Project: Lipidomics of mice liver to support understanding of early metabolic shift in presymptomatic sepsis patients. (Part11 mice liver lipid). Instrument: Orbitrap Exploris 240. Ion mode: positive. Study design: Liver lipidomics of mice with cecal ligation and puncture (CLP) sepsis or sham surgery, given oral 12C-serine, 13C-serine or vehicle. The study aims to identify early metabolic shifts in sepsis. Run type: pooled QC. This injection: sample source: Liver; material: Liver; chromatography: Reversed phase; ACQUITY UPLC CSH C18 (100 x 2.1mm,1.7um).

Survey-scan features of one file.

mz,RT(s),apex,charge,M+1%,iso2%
313.114,262,3.4e5,-,-,-
783.109,263,4.3e6,1,75,63
818.242,263,2.1e6,1,74,61
852.230,263,1.5e6,1,79,70
767.135,264,1.4e6,1,74,65
707.169,264,9.2e5,1,63,40
503.887,264,6.1e5,2,73,-
734.243,264,3.4e5,-,-,-
758.276,264,1.5e6,1,75,60
745.154,264,5.5e5,1,72,61
788.543,264,5.5e5,1,50,-
632.224,264,3.8e5,1,38,-
780.190,265,1.1e6,1,64,58
801.075,266,2.8e5,1,77,-
582.227,266,1.3e6,1,42,-
239.095,266,1.3e6,-,-,-
535.170,266,1.2e6,1,55,39
972.164,267,2.1e6,1,85,75
355.070,267,1.5e6,1,30,19
221.084,267,9.1e5,-,-,-
1029.227,268,5.9e5,1,89,51
573.126,268,4.3e5,1,49,43
926.249,268,4.0e5,1,82,95
580.228,268,3.9e6,1,50,-
431.068,268,5.7e5,1,31,25
505.086,269,5.6e5,-,-,-
857.614,269,3.6e5,1,71,-
620.491,269,3.5e5,1,41,-
801.552,269,3.4e6,1,57,18
822.482,269,3.4e6,1,53,19
829.583,269,2.0e6,1,59,17
422.399,269,4.8e5,1,46,-
843.600,269,4.3e5,1,72,-
714.249,271,9.0e5,1,62,41
299.062,272,2.1e6,1,20,17
376.313,272,1.2e6,2,34,-
751.618,272,1.1e6,1,50,-
836.200,272,7.5e5,-,-,-
633.092,272,6.6e5,1,49,33
1000.195,272,6.6e5,1,84,79
1028.227,272,5.9e5,-,-,-
202.078,273,3.9e6,1,7,-
297.082,273,1.6e6,1,16,13
654.210,273,1.2e6,1,56,-
613.111,273,8.3e5,-,-,-
203.086,273,7.6e5,-,-,-
837.200,273,6.7e5,1,63,38
373.081,273,3.5e5,-,-,-
225.043,273,3.3e5,-,-,-
778.539,273,4.4e5,-,-,-
638.179,273,3.6e5,1,66,-
823.604,273,3.1e5,-,-,-
281.052,273,3.1e5,-,-,-
897.166,273,3.0e5,1,81,82
778.209,274,8.3e5,1,70,62
300.145,274,4.7e5,-,-,-
626.180,275,5.2e5,-,-,-
834.274,275,4.5e5,1,69,71
658.439,275,3.0e5,-,-,-
554.442,275,1.7e6,1,39,12
656.227,275,5.0e5,1,56,52
806.243,276,2.2e6,1,74,58
799.140,276,4.3e5,1,77,70
490.233,277,7.7e5,1,39,24
743.174,277,1.4e6,1,72,55
783.167,277,8.5e5,1,67,58
653.124,277,7.0e5,1,55,52
820.258,277,4.3e5,1,70,61
554.175,277,3.2e5,1,56,45
580.228,281,2.7e6,-,-,-
817.259,284,3.8e6,-,-,-
281.051,284,3.5e6,-,-,-
827.244,284,3.3e6,-,-,-
520.139,284,3.2e6,-,-,-
227.451,284,2.7e6,-,-,-
227.022,284,2.1e6,-,-,-
778.351,285,4.2e6,-,-,-
792.246,285,3.2e6,-,-,-
268.978,285,4.4e6,-,-,-
802.246,285,2.7e6,-,-,-
308.026,285,2.5e6,-,-,-
790.247,286,3.5e6,-,-,-
791.248,287,3.1e6,-,-,-
801.158,287,2.7e6,-,-,-
628.195,287,2.0e6,-,-,-
810.260,287,2.2e6,-,-,-
612.163,290,2.0e6,-,-,-
912.196,290,1.3e6,1,84,-
575.125,290,4.9e5,-,-,-
580.228,290,1.4e6,1,42,-
573.126,290,1.0e6,-,-,-
838.560,290,1.0e6,-,-,-
557.152,290,6.4e5,-,-,-
706.211,290,5.9e5,-,-,-
915.197,290,5.8e5,-,-,-
376.314,290,5.4e5,-,-,-
615.163,290,4.2e5,-,-,-
430.089,290,3.2e5,-,-,-
751.619,291,8.4e5,-,-,-
376.815,291,4.4e5,-,-,-
238.099,291,3.2e5,-,-,-
630.193,292,7.5e5,-,-,-
304.300,294,2.8e5,-,-,-
783.109,294,3.7e6,1,76,80
804.226,294,2.1e6,1,77,52
818.239,294,2.0e6,1,76,64
788.196,294,1.7e6,1,80,-
763.090,294,8.7e5,1,70,-
767.135,294,5.8e5,1,45,56
655.103,294,3.2e5,-,-,-
703.214,295,3.1e6,-,-,-
730.245,295,9.0e5,-,-,-
763.272,295,6.9e5,-,-,-
764.270,295,5.6e5,-,-,-
758.276,295,3.1e5,-,-,-
214.918,295,3.0e5,-,-,-
646.737,296,3.1e5,-,-,-
705.212,296,1.0e6,-,-,-
802.162,296,7.3e5,1,67,37
727.141,296,3.9e5,-,-,-
731.246,297,4.8e5,-,-,-
732.244,298,4.5e5,-,-,-
645.476,298,4.8e5,2,90,-
503.108,299,2.4e6,1,44,28
754.538,299,2.3e6,1,49,13
686.181,299,9.3e5,1,65,48
776.157,299,3.3e5,1,78,-
579.197,299,3.0e5,1,56,-
624.254,300,1.6e6,1,55,36
601.178,300,3.0e5,1,48,35
568.457,300,3.3e6,1,38,11
878.569,300,1.2e6,1,57,20
596.223,302,6.4e5,1,52,-
786.507,302,6.3e5,1,53,-
896.166,302,3.4e5,1,77,89
912.196,304,5.0e5,1,86,72
940.227,304,3.6e5,1,75,74
864.231,304,1.2e6,1,81,67
850.177,304,4.3e5,1,68,69
469.365,304,3.8e5,-,-,-
566.212,305,1.7e6,1,49,34
972.164,305,1.5e6,1,88,82
822.146,305,9.1e5,1,75,61
429.373,305,6.1e5,1,46,-
1000.195,305,4.8e5,1,84,93
448.391,305,3.3e5,1,35,-
857.129,305,3.2e5,-,-,-
1028.227,306,4.4e5,1,92,90
590.481,306,3.1e5,1,31,-
772.549,306,5.3e5,1,48,-
852.231,306,3.4e5,-,-,-
892.260,306,2.9e5,1,71,65
535.170,308,3.2e6,1,49,31
552.197,308,2.0e6,1,50,28
577.217,308,5.3e5,1,45,32
517.159,308,5.3e5,1,52,28
778.538,309,3.0e6,1,49,-
900.560,310,3.8e5,1,65,28
788.544,310,6.4e5,1,47,-
954.281,310,2.9e5,1,75,67
926.249,311,2.1e6,1,85,77
707.112,313,7.8e5,-,-,-
728.230,313,5.7e5,1,64,-
709.111,313,4.9e5,1,46,-
714.214,314,2.1e6,1,72,47
708.112,314,5.9e5,-,-,-
738.304,315,2.0e6,1,70,52
743.194,315,3.2e5,-,-,-
745.154,316,1.5e6,-,-,-
788.196,316,1.5e6,-,-,-
227.449,316,1.4e6,-,-,-
802.535,316,5.8e5,-,-,-
555.176,316,3.3e5,-,-,-
834.219,316,3.1e5,1,63,-
668.176,316,2.9e5,-,-,-
746.154,317,1.3e6,-,-,-
789.197,317,1.3e6,-,-,-
747.152,317,1.3e6,1,44,26
829.107,317,3.1e5,1,84,67
1007.301,317,2.9e5,1,92,66
764.108,317,2.9e5,-,-,-
673.167,317,1.1e6,-,-,-
615.198,317,8.6e5,-,-,-
776.198,317,8.1e5,-,-,-
674.166,317,7.7e5,1,55,17
778.196,317,4.2e5,-,-,-
667.176,318,3.9e5,-,-,-
830.494,318,3.2e5,-,-,-
462.147,319,1.2e6,1,39,16
701.559,319,3.9e5,1,37,-
808.512,319,3.1e6,1,50,17
616.197,319,3.1e5,1,50,-
790.558,320,4.6e5,1,47,-
826.535,320,4.3e5,-,-,-
640.232,320,3.5e5,1,62,38
730.246,321,9.1e5,1,63,58
927.251,323,1.2e6,1,88,51
926.250,323,1.1e6,-,-,-
762.508,323,7.8e5,1,43,-
300.145,323,5.3e5,-,-,-
684.453,323,5.2e5,-,-,-
447.118,323,3.7e5,-,-,-
704.777,323,3.4e5,-,-,-
577.126,323,1.1e6,-,-,-
954.240,323,9.9e5,1,83,73
797.162,323,3.9e5,-,-,-
694.172,323,3.6e5,-,-,-
940.229,324,3.8e6,1,92,77
712.291,324,2.9e6,1,62,45
968.260,324,1.8e6,-,-,-
671.183,324,1.4e6,-,-,-
672.179,324,1.3e6,-,-,-
697.255,324,1.1e6,-,-,-
299.062,324,9.5e5,1,21,-
372.102,324,8.3e5,-,-,-
684.256,324,7.9e5,1,55,52
578.127,324,7.5e5,1,56,-
704.522,324,5.3e5,-,-,-
610.183,324,4.7e5,-,-,-
225.043,324,3.8e5,-,-,-
917.148,324,3.4e5,-,-,-
227.449,324,3.3e5,-,-,-
355.070,325,3.2e6,1,27,15
726.305,325,2.1e6,1,62,50
969.260,325,2.1e6,1,84,43
691.172,325,1.9e6,1,43,50
445.120,325,1.7e6,1,35,-
933.127,325,8.8e5,1,79,65
818.281,325,7.1e5,-,-,-
655.219,325,4.5e5,1,50,-
918.151,325,4.4e5,-,-,-
268.979,325,3.8e5,-,-,-
389.397,325,3.6e5,-,-,-
930.245,325,3.5e5,-,-,-
227.451,325,3.2e5,-,-,-
308.026,325,3.2e5,-,-,-
203.086,325,1.3e6,-,-,-
807.265,325,7.9e5,-,-,-
711.268,325,4.8e5,-,-,-
285.010,325,4.4e5,-,-,-
919.151,325,4.2e5,-,-,-
519.139,325,3.5e5,-,-,-
799.157,325,3.3e5,-,-,-
798.162,325,3.2e5,-,-,-
359.029,325,3.1e5,-,-,-
373.081,325,3.0e5,-,-,-
1000.267,326,6.8e5,1,89,82
834.526,327,2.9e5,-,-,-
745.261,328,6.2e5,1,76,-
557.457,328,3.4e5,1,49,-
630.546,328,2.8e5,1,55,-
837.620,330,2.9e5,-,-,-
859.533,330,1.4e6,1,51,15
599.503,330,9.7e5,1,49,11
881.515,330,8.6e5,1,55,16
972.164,330,7.8e5,1,85,87
1000.195,330,4.9e5,1,80,75
897.481,330,4.6e5,1,51,22
1028.226,330,3.6e5,1,102,94
754.538,331,2.2e6,1,50,14
741.195,331,1.2e6,1,61,44
747.152,331,1.1e6,1,53,22
833.295,331,6.7e5,-,-,-
727.143,331,4.9e5,1,62,52
804.227,332,4.3e6,1,74,60
818.241,332,3.8e6,1,73,67
767.136,332,3.4e6,1,69,56
783.110,332,2.8e6,1,71,65
745.154,332,1.6e6,-,-,-
746.154,332,1.3e6,-,-,-
517.903,332,7.1e5,1,27,-
788.197,332,7.1e5,1,77,-
518.404,334,4.5e5,2,42,-
896.166,334,3.1e5,1,86,86
768.555,335,5.3e5,1,53,19
738.507,336,1.5e6,1,48,16
788.269,336,1.8e6,1,73,56
926.252,336,1.1e6,1,86,81
954.242,338,2.3e6,1,76,71
933.126,338,1.2e6,1,84,-
918.147,338,8.4e5,1,90,-
936.126,338,5.4e5,1,55,32
968.260,339,3.9e6,1,92,83
640.232,339,1.2e6,1,62,46
877.160,339,1.1e6,1,82,83
672.164,339,4.9e5,1,68,50
1000.268,339,3.7e5,1,100,-
917.150,340,8.6e5,-,-,-
774.564,340,7.1e5,1,49,20
914.522,340,2.8e5,1,54,-
902.575,340,3.5e6,1,58,20
852.555,340,2.7e6,1,44,-
754.564,340,5.5e5,1,53,-
907.532,340,5.5e5,1,57,-
868.525,340,3.8e5,1,42,-
885.549,341,8.1e5,1,63,-
698.499,341,6.4e5,1,38,-
625.520,341,5.3e5,1,54,-
1002.267,341,4.1e5,-,-,-
784.515,342,1.9e6,1,50,15
224.128,342,1.1e6,-,-,-
388.394,342,1.1e6,-,-,-
802.535,342,5.1e5,-,-,-
304.300,342,3.9e5,-,-,-
851.254,342,3.7e5,-,-,-
726.531,342,3.5e5,1,58,-
526.431,342,3.1e5,-,-,-
429.089,342,3.1e5,-,-,-
742.536,342,3.0e5,-,-,-
274.274,342,2.8e5,-,-,-
812.524,342,6.5e5,1,69,-
835.533,342,5.4e5,1,59,-
575.503,342,4.1e5,1,51,-
819.282,342,3.5e5,-,-,-
818.240,342,3.4e5,-,-,-
975.164,342,2.8e5,-,-,-
688.118,343,5.5e5,-,-,-
820.281,343,3.6e5,1,34,-
832.294,344,8.9e5,-,-,-
834.292,344,4.6e5,-,-,-
803.539,344,3.5e5,-,-,-
822.147,344,3.5e5,1,65,-
987.216,344,3.4e5,1,70,-
801.162,344,1.4e6,1,80,60
688.259,344,6.1e5,-,-,-
671.156,344,5.8e5,-,-,-
842.154,344,3.7e5,-,-,-
878.247,345,1.1e6,1,83,62
857.129,345,8.7e5,1,70,78
728.231,345,5.9e5,1,66,38
707.112,345,4.5e5,-,-,-
841.154,345,4.0e5,-,-,-
752.520,345,3.9e5,-,-,-
843.152,345,3.8e5,1,61,-
670.157,345,5.5e5,-,-,-
862.215,345,5.5e5,1,88,-
712.198,345,4.3e5,-,-,-
713.198,345,3.8e5,-,-,-
282.905,345,3.3e5,-,-,-
557.457,346,3.1e5,-,-,-
700.197,347,2.9e5,-,-,-
708.112,347,2.9e5,-,-,-
669.156,348,1.1e6,-,-,-
954.243,348,2.7e6,1,82,76
933.126,348,1.8e6,1,80,74
917.149,348,1.2e6,1,91,-
910.218,348,7.5e5,1,80,-
938.210,348,7.3e5,1,83,-
850.252,348,6.2e5,1,75,-
920.150,348,6.1e5,1,61,-
879.159,348,5.1e5,1,70,49
926.205,348,3.4e5,-,-,-
810.527,348,3.4e5,-,-,-
877.160,349,9.3e5,-,-,-
640.232,349,6.4e5,-,-,-
554.175,349,6.2e5,-,-,-
927.206,349,3.5e5,-,-,-
788.269,350,1.1e6,1,76,56
919.149,350,1.1e6,-,-,-
689.560,350,6.9e5,1,54,-
445.120,351,2.1e6,1,35,23
647.144,351,7.0e5,-,-,-
519.139,351,4.9e5,-,-,-
429.089,351,3.3e5,1,22,-
668.263,351,9.9e5,1,50,-
355.070,351,8.5e5,1,32,25
648.147,351,4.9e5,-,-,-
627.162,351,4.3e5,-,-,-
652.232,351,4.2e5,-,-,-
807.266,351,3.9e5,-,-,-
741.195,352,5.5e5,-,-,-
653.230,352,3.9e5,-,-,-
649.143,352,3.9e5,1,49,-
878.575,353,1.2e6,1,51,17
832.294,353,6.6e5,1,82,66
861.549,353,3.2e5,1,61,-
792.553,353,4.2e6,1,54,15
517.902,353,2.9e5,-,-,-
756.481,355,3.2e5,-,-,-
745.154,356,9.3e5,-,-,-
927.252,356,4.9e5,1,81,45
804.226,357,2.5e6,1,79,63
818.241,357,1.9e6,1,65,53
767.135,357,1.0e6,1,70,55
840.507,357,4.3e5,1,56,-
788.197,357,4.1e5,1,62,-
783.110,357,2.0e6,1,69,65
778.535,357,1.9e6,1,47,-
746.153,357,8.0e5,1,72,37
926.252,357,4.8e5,-,-,-
794.510,357,3.6e5,1,38,-
776.196,357,3.0e5,1,60,-
593.158,358,4.5e6,1,53,37
698.274,358,4.4e5,1,67,51
577.127,358,2.9e5,1,55,-
1001.196,360,4.7e5,1,79,44
1000.195,360,4.3e5,-,-,-
1001.269,360,3.7e5,-,-,-
972.164,361,8.7e5,1,81,82
1028.227,361,3.1e5,-,-,-
